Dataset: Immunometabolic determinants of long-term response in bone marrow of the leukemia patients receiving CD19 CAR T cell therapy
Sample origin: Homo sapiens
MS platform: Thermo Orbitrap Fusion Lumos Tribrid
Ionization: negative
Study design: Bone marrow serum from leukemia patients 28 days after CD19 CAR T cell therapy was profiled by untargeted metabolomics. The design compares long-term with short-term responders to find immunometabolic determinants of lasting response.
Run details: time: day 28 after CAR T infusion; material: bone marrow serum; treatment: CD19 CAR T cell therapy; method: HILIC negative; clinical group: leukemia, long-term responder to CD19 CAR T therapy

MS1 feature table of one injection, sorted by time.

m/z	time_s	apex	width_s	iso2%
260.873	561	2.6e5	4	-
145.062	561	1.2e5	5	-
287.030	561	1.1e5	4	-
313.186	561	8.3e4	3	-
203.067	561	7.6e4	5	-
269.089	561	7.2e4	3	-
213.086	561	6.9e5	5	-
227.101	561	4.3e5	5	-
261.073	561	3.4e5	3	-
471.162	561	3.4e5	3	-
146.046	561	3.0e5	6	-
299.170	561	2.4e5	4	-
285.154	561	2.0e5	4	-
243.062	561	1.6e5	2	-
273.014	561	1.3e5	4	-
319.063	561	1.2e5	4	-
255.108	561	7.6e4	5	-
318.094	562	6.4e5	2	-
78.959	562	2.7e5	27	-
119.017	562	2.4e5	40	-
305.048	562	2.0e5	4	-
251.041	562	9.0e4	4	-
289.072	562	8.5e4	5	-
96.970	562	4.9e5	26	-
302.147	562	4.8e5	2	-
200.945	562	1.8e5	5	-
324.129	562	1.4e5	2	-
166.984	562	1.1e5	23	-
295.089	562	8.8e4	4	-
221.060	562	8.1e4	3	-
232.925	563	2.0e5	4	-
96.976	563	1.5e5	22	-
208.935	563	1.3e5	4	-
274.141	563	9.2e5	3	-
353.060	563	3.2e5	3	-
296.123	563	3.0e5	3	-
154.947	563	1.7e5	4	-
128.035	563	1.6e5	5	-
247.057	563	1.3e5	2	-
229.047	563	1.0e5	3	-
260.125	564	2.4e5	3	-
446.153	564	2.3e5	2	-
389.132	564	1.1e5	3	-
282.107	564	1.0e5	2	-
360.116	564	3.4e5	2	-
342.106	564	1.3e5	2	-
415.988	564	9.8e4	3	-
382.098	564	9.6e4	2	-
318.020	565	9.5e5	4	8
175.018	565	2.6e5	3	-
177.034	565	1.0e5	4	-
394.006	565	9.2e4	2	-
120.012	566	8.9e5	4	4
358.966	566	2.7e5	4	-
501.023	566	2.2e5	3	17
74.007	566	1.8e5	3	-
151.985	566	1.6e5	4	-
380.948	566	1.5e5	4	-
336.985	566	1.5e5	6	-
147.030	566	1.1e5	25	-
276.972	566	7.6e4	5	-
523.005	566	1.7e5	4	20
544.987	566	9.7e4	4	-
161.093	566	7.2e4	4	-
341.966	567	7.6e4	18	-
358.976	567	1.4e5	7	-
343.002	568	3.8e5	8	10
380.958	568	1.4e5	8	-
390.041	569	5.1e5	3	8
412.023	569	2.1e5	3	-
89.027	570	2.7e5	48	-
425.081	571	7.7e5	3	9
447.063	571	2.3e5	3	-
469.045	571	1.3e5	2	-
141.022	571	8.8e4	52	-
73.030	571	6.2e5	2	-
337.108	571	3.2e5	2	-
194.989	573	1.0e5	20	-
208.935	574	1.9e5	12	-
210.931	574	9.1e4	11	-
174.954	575	9.0e4	16	-
172.958	576	8.3e5	14	-
232.925	576	3.3e5	12	-
154.947	576	2.0e5	14	-
231.979	576	2.6e5	49	-
178.973	576	1.5e5	18	-
196.994	576	1.3e5	15	-
237.871	576	9.1e4	15	-
286.951	576	7.1e4	12	-
323.146	577	1.4e5	3	-
223.020	577	1.2e5	19	-
171.028	577	9.0e4	18	-
240.871	577	1.5e5	15	-
299.030	577	9.8e4	16	-
173.957	577	8.7e4	14	-
295.005	577	8.6e4	11	-
234.976	578	4.7e5	157	-
254.961	578	9.4e4	14	-
234.872	578	8.7e4	14	-
238.870	578	9.1e4	15	-
299.006	579	1.1e5	18	-
485.199	583	8.1e4	3	-
132.996	584	8.4e4	12	-
290.088	586	9.4e4	5	-
303.023	587	6.4e5	12	25
336.994	587	2.1e5	8	34
313.027	587	1.9e5	8	25
238.990	587	1.7e5	15	-
159.015	587	1.5e5	2	-
231.036	587	1.3e5	14	-
285.026	587	1.2e5	17	-
157.036	587	8.7e4	10	-
178.296	587	7.1e4	2	-
485.050	588	6.3e5	6	-
486.051	588	3.3e5	6	-
318.983	588	3.1e5	9	29
460.995	588	2.8e5	8	51
487.048	588	2.6e5	6	19
397.009	588	2.2e5	6	-
184.010	588	2.0e5	10	17
425.041	588	1.8e5	10	26
329.022	588	1.7e5	7	26
376.987	588	1.5e5	10	-
445.035	588	1.5e5	9	45
403.041	588	1.3e5	6	32
301.027	588	1.2e5	6	-
346.012	588	1.1e5	6	-
347.033	588	1.1e5	6	-
383.000	588	7.4e4	8	-
236.992	588	9.9e5	14	-
254.949	588	1.8e5	19	-
254.997	589	1.0e5	9	-
374.988	590	2.5e5	13	-
187.010	590	1.6e5	10	-
201.031	590	1.5e5	12	14
159.015	590	1.5e5	9	-
283.029	590	9.1e5	18	2
238.981	590	9.0e4	20	-
171.015	590	8.9e4	14	-
412.954	590	8.4e4	16	-
352.933	590	7.2e4	14	-
73.029	591	6.7e5	27	-
237.993	591	1.5e5	14	-
261.029	591	1.0e5	12	-
400.986	592	9.8e4	12	-
201.958	593	1.1e5	15	-
320.972	593	7.6e4	12	-
350.933	594	1.6e5	20	-
410.954	595	1.7e5	21	-
365.032	599	1.3e5	25	-
121.029	600	2.5e5	106	-
260.963	600	9.0e4	22	-
112.989	606	1.3e5	16	-
208.921	609	1.2e5	63	-
195.045	609	8.1e5	73	2
191.020	609	5.4e5	217	-
268.942	609	4.6e5	129	7
314.979	609	1.7e5	126	-
210.910	609	8.1e4	48	-
133.014	610	8.0e4	40	-
215.960	611	1.2e5	38	-
230.980	611	1.7e5	116	-
359.015	613	2.1e5	15	14
233.978	613	1.6e5	117	-
101.024	614	2.3e5	4	-
96.970	615	2.4e5	6	-
202.965	615	7.3e4	60	-
103.040	616	3.3e5	2	-
119.035	617	2.1e5	4	-
124.040	617	1.3e5	99	-
121.029	618	2.3e5	9	-
129.056	619	2.4e5	7	-
96.970	619	2.3e5	3	-
87.009	619	1.8e5	2	-
101.024	620	2.4e5	4	-
119.035	621	2.2e5	3	-
115.040	621	1.8e5	4	-
124.040	621	1.2e5	5	-
103.040	621	3.4e5	5	-
73.029	622	6.5e5	31	-
129.056	623	2.2e5	4	-
119.035	624	2.0e5	4	-
236.971	624	1.8e5	156	-
96.970	626	2.4e5	7	-
101.024	627	2.4e5	7	-
115.040	627	1.7e5	16	-
119.035	627	2.0e5	12	-
103.040	628	3.0e5	4	-
129.056	628	2.3e5	11	-
96.970	635	2.4e5	11	-
121.029	636	2.4e5	22	-
73.029	640	6.4e5	23	-
129.056	641	2.3e5	3	-
87.009	643	2.0e5	29	-
96.970	643	2.1e5	26	-
121.029	648	2.4e5	6	-
115.040	648	1.8e5	7	-
129.056	648	2.3e5	7	-
242.966	650	7.3e4	71	-
240.970	652	1.2e5	67	-
174.992	657	1.1e5	68	-
218.006	659	4.1e5	61	-
121.029	659	2.5e5	17	-
220.996	659	1.4e5	59	-
119.035	660	2.2e5	29	-
217.009	660	9.7e4	55	-
352.928	660	7.7e4	62	-
247.014	661	1.1e5	88	-
374.992	665	5.8e5	43	-
390.965	665	2.4e5	65	-
456.996	665	1.5e5	49	-
299.006	665	6.0e5	82	-
129.056	665	2.5e5	17	-
381.009	665	2.0e5	85	-
103.040	667	3.5e5	49	-
115.040	667	1.9e5	27	-
119.035	668	2.1e5	22	-
73.030	674	6.1e5	2	-
87.009	675	1.9e5	27	-
129.056	676	2.5e5	23	-
151.071	676	1.0e5	338	-
124.040	679	1.3e5	61	-
87.009	682	1.8e5	8	-
115.040	683	1.9e5	8	-
115.040	685	1.8e5	4	-
141.022	686	8.0e4	59	-
121.029	686	2.6e5	12	-
124.040	686	1.3e5	63	-
87.009	688	1.9e5	8	-
103.040	689	2.9e5	3	-
119.035	690	2.0e5	4	-
129.056	690	2.4e5	3	-
101.024	691	2.7e5	10	-
103.040	693	3.3e5	2	-
121.029	693	2.6e5	8	-
138.020	693	9.6e4	119	-
101.024	696	2.4e5	3	-
119.035	696	2.1e5	9	-
73.030	699	6.7e5	3	-
129.056	699	2.7e5	9	-
115.040	699	2.1e5	16	-
101.024	700	2.6e5	5	-
121.029	701	2.7e5	7	-
116.072	705	1.3e5	195	-
73.030	706	6.7e5	2	-
101.024	706	2.5e5	75	-
132.868	707	1.1e5	60	-
248.960	711	1.2e5	47	-
115.040	712	1.9e5	196	-
129.056	714	2.7e5	29	-
171.103	716	3.2e5	392	-
96.970	720	2.3e5	68	-
223.020	720	1.3e5	98	-
134.865	721	7.3e4	58	-
141.022	727	7.3e4	29	-
127.001	728	9.1e4	157	-
178.973	729	8.4e4	78	-
89.027	732	2.3e5	19	-
299.030	732	1.0e5	74	-
73.029	734	8.1e5	30	-
87.009	735	2.2e5	207	-
295.005	735	9.4e4	80	-
73.030	738	7.7e5	2	-
141.020	738	1.1e5	22	-
141.022	738	8.5e4	73	-
171.028	739	1.6e5	95	-
286.951	743	9.6e4	74	-
273.891	743	8.3e4	53	-
116.928	744	1.1e6	3	-
336.910	762	1.2e5	108	-
208.935	784	7.3e5	131	-
286.912	784	3.2e5	102	-
288.909	784	1.4e5	96	-
194.906	788	6.9e5	102	-
210.932	792	2.8e5	128	-
272.883	793	1.5e5	74	-
195.906	793	1.0e5	63	-
117.929	799	2.8e5	152	-
73.030	802	7.7e5	2	-
250.982	802	1.0e5	108	-
310.902	808	3.9e5	106	-
292.892	810	8.7e5	106	-
434.862	811	1.3e5	96	-
311.902	812	8.0e4	100	-
370.869	812	1.2e5	89	-
374.895	813	2.6e5	104	-
314.874	813	1.3e5	99	-
315.928	813	8.4e4	95	-
209.934	813	7.7e4	110	-
294.888	822	1.3e5	97	-
334.939	825	2.6e5	100	-
293.891	825	1.8e5	97	-
316.927	826	1.6e5	95	-
316.982	826	9.4e4	71	-
73.030	830	8.2e5	2	-
235.954	831	8.5e4	111	-
73.029	841	9.0e5	19	-
119.035	846	2.5e5	196	-
113.994	854	9.7e4	7	-
113.994	863	1.3e5	9	-
113.994	866	1.7e5	5	-
73.030	871	8.2e5	2	-
282.252	872	9.7e4	197	-
73.030	881	8.8e5	2	-
284.268	888	7.4e5	143	-
73.029	889	9.0e5	12	-
144.045	892	4.7e5	48	-
288.996	896	8.2e5	35	-
112.015	896	8.8e4	41	-
158.939	897	9.4e5	51	-
297.153	897	8.2e5	101	-
121.029	897	6.1e5	90	-
182.989	897	2.4e5	149	-
94.981	897	3.4e5	140	-
129.056	898	2.9e5	166	-
102.010	898	9.3e4	39	-
119.017	898	1.1e6	113	-
155.002	898	9.1e5	128	-
179.038	898	4.2e5	110	-
309.171	898	3.3e5	113	-
113.994	898	3.0e5	30	-
113.989	898	2.2e5	280	-
